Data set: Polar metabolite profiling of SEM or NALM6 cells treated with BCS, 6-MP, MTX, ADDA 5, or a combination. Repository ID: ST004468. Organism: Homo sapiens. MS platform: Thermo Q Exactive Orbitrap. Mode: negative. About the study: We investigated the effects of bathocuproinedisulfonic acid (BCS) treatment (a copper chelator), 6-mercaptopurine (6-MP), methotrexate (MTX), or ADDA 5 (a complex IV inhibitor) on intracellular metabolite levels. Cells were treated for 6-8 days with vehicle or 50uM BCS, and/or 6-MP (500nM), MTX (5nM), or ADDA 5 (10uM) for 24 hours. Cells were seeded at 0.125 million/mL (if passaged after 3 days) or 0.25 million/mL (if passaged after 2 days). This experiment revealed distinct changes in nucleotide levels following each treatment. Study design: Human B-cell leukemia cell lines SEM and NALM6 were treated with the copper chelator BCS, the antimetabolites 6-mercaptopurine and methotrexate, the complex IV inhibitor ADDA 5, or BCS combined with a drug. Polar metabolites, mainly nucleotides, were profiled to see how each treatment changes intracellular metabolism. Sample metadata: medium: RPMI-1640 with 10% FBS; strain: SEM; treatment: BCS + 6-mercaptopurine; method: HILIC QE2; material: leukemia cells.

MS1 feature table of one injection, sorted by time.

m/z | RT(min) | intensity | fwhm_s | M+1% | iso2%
360.072 | 8.01 | 2.5e5 | 12 | 39 | -
476.072 | 8.01 | 2.5e5 | 8 | - | -
432.083 | 8.01 | 2.5e5 | 6 | - | -
366.971 | 8.01 | 2.4e5 | 14 | - | -
112.990 | 8.01 | 2.2e5 | 24 | - | -
192.041 | 8.01 | 2.0e5 | 15 | - | -
364.069 | 8.01 | 2.0e5 | 13 | - | -
243.062 | 8.01 | 2.0e5 | 14 | - | -
347.082 | 8.01 | 2.0e5 | 6 | - | -
350.073 | 8.01 | 1.9e5 | 19 | - | -
82.030 | 8.01 | 1.8e5 | 7 | - | -
449.075 | 8.01 | 1.7e5 | 19 | - | -
363.074 | 8.01 | 1.6e5 | 4 | - | -
319.068 | 8.03 | 2.3e5 | 9 | - | -
255.233 | 8.03 | 8.9e5 | 23 | - | -
85.029 | 8.03 | 7.7e5 | 7 | - | -
172.026 | 8.03 | 5.5e5 | 18 | - | -
121.031 | 8.03 | 4.3e5 | 7 | - | -
111.021 | 8.03 | 4.1e5 | 16 | - | -
74.025 | 8.03 | 2.9e5 | 24 | - | -
465.070 | 8.03 | 2.7e5 | 6 | - | -
219.176 | 8.03 | 2.6e5 | 4 | - | -
128.000 | 8.03 | 2.4e5 | 6 | - | -
204.052 | 8.03 | 2.0e5 | 6 | - | -
140.037 | 8.03 | 1.9e5 | 6 | - | -
232.047 | 8.03 | 1.8e5 | 31 | - | -
362.054 | 8.05 | 2.5e6 | 6 | - | -
378.049 | 8.05 | 2.3e6 | 6 | 10 | 53
327.048 | 8.05 | 1.4e6 | 4 | 10 | -
346.078 | 8.05 | 1.1e6 | 8 | - | -
380.065 | 8.05 | 9.4e5 | 6 | - | -
477.070 | 8.05 | 9.1e5 | 7 | 20 | -
433.080 | 8.05 | 7.8e5 | 6 | 16 | -
361.058 | 8.05 | 7.6e5 | 7 | - | -
377.053 | 8.05 | 6.9e5 | 7 | - | -
375.038 | 8.05 | 6.9e5 | 7 | - | -
287.052 | 8.05 | 5.9e5 | 7 | 13 | -
255.063 | 8.05 | 4.5e5 | 10 | - | -
397.008 | 8.05 | 4.2e5 | 7 | - | -
319.048 | 8.05 | 3.5e5 | 7 | - | -
393.049 | 8.05 | 3.4e5 | 6 | - | -
379.068 | 8.05 | 3.4e5 | 10 | - | -
270.008 | 8.05 | 2.4e5 | 7 | - | -
379.033 | 8.05 | 2.4e5 | 10 | - | -
542.046 | 8.05 | 2.3e5 | 3 | - | -
378.998 | 8.05 | 2.1e5 | 6 | - | -
495.080 | 8.05 | 1.9e5 | 13 | - | -
578.931 | 8.05 | 1.9e5 | 9 | - | -
277.037 | 8.06 | 2.5e6 | 6 | - | -
276.041 | 8.06 | 6.0e5 | 7 | 14 | -
233.048 | 8.06 | 4.1e5 | 6 | - | -
333.028 | 8.06 | 3.7e5 | 7 | - | -
247.063 | 8.06 | 3.6e5 | 5 | - | -
345.028 | 8.06 | 2.6e5 | 7 | - | -
367.069 | 8.06 | 2.1e5 | 4 | - | -
83.025 | 8.06 | 1.8e5 | 21 | - | -
350.976 | 8.08 | 3.0e5 | 4 | - | -
229.987 | 8.11 | 2.4e6 | 3 | - | -
307.989 | 8.11 | 1.1e6 | 4 | - | -
274.000 | 8.11 | 9.0e5 | 3 | - | -
110.992 | 8.11 | 7.7e5 | 6 | - | -
362.084 | 8.11 | 6.8e5 | 3 | - | -
189.022 | 8.11 | 5.0e5 | 12 | - | -
303.975 | 8.11 | 4.8e5 | 4 | - | -
273.976 | 8.11 | 4.7e5 | 3 | - | -
275.979 | 8.11 | 4.4e5 | 3 | - | -
245.972 | 8.11 | 3.3e5 | 4 | - | -
228.013 | 8.11 | 2.6e5 | 3 | - | -
231.032 | 8.11 | 2.4e5 | 11 | - | -
381.068 | 8.11 | 1.8e5 | 12 | - | -
320.063 | 8.13 | 1.9e6 | 11 | 13 | -
362.042 | 8.13 | 1.3e6 | 9 | - | -
362.054 | 8.13 | 1.2e6 | 7 | - | -
327.048 | 8.13 | 1.1e6 | 7 | - | -
277.037 | 8.13 | 8.8e5 | 10 | 9 | -
123.058 | 8.13 | 7.3e5 | 7 | - | -
376.050 | 8.13 | 6.4e5 | 9 | - | -
201.042 | 8.13 | 6.2e5 | 12 | - | -
287.052 | 8.13 | 6.1e5 | 9 | 12 | -
341.975 | 8.13 | 4.8e5 | 25 | - | -
98.025 | 8.13 | 3.6e5 | 24 | - | -
130.024 | 8.13 | 3.5e5 | 15 | - | -
159.031 | 8.13 | 2.9e5 | 9 | - | -
132.020 | 8.13 | 2.3e5 | 13 | - | -
140.037 | 8.13 | 2.2e5 | 13 | - | -
103.008 | 8.13 | 2.0e5 | 7 | - | -
81.046 | 8.13 | 2.0e5 | 24 | - | -
369.014 | 8.15 | 1.6e6 | 18 | 14 | 4
291.053 | 8.15 | 1.6e6 | 11 | - | -
229.959 | 8.15 | 7.9e5 | 12 | - | -
402.992 | 8.15 | 6.6e5 | 9 | - | -
446.991 | 8.15 | 6.2e5 | 11 | - | -
222.063 | 8.15 | 5.1e5 | 13 | - | -
290.057 | 8.15 | 3.9e5 | 13 | - | -
455.041 | 8.15 | 3.0e5 | 7 | - | -
403.556 | 8.15 | 1.8e5 | 7 | - | -
212.076 | 8.15 | 1.1e6 | 23 | 11 | -
154.016 | 8.15 | 6.7e5 | 24 | - | -
100.040 | 8.15 | 3.2e5 | 24 | - | -
143.109 | 8.15 | 3.0e5 | 15 | - | -
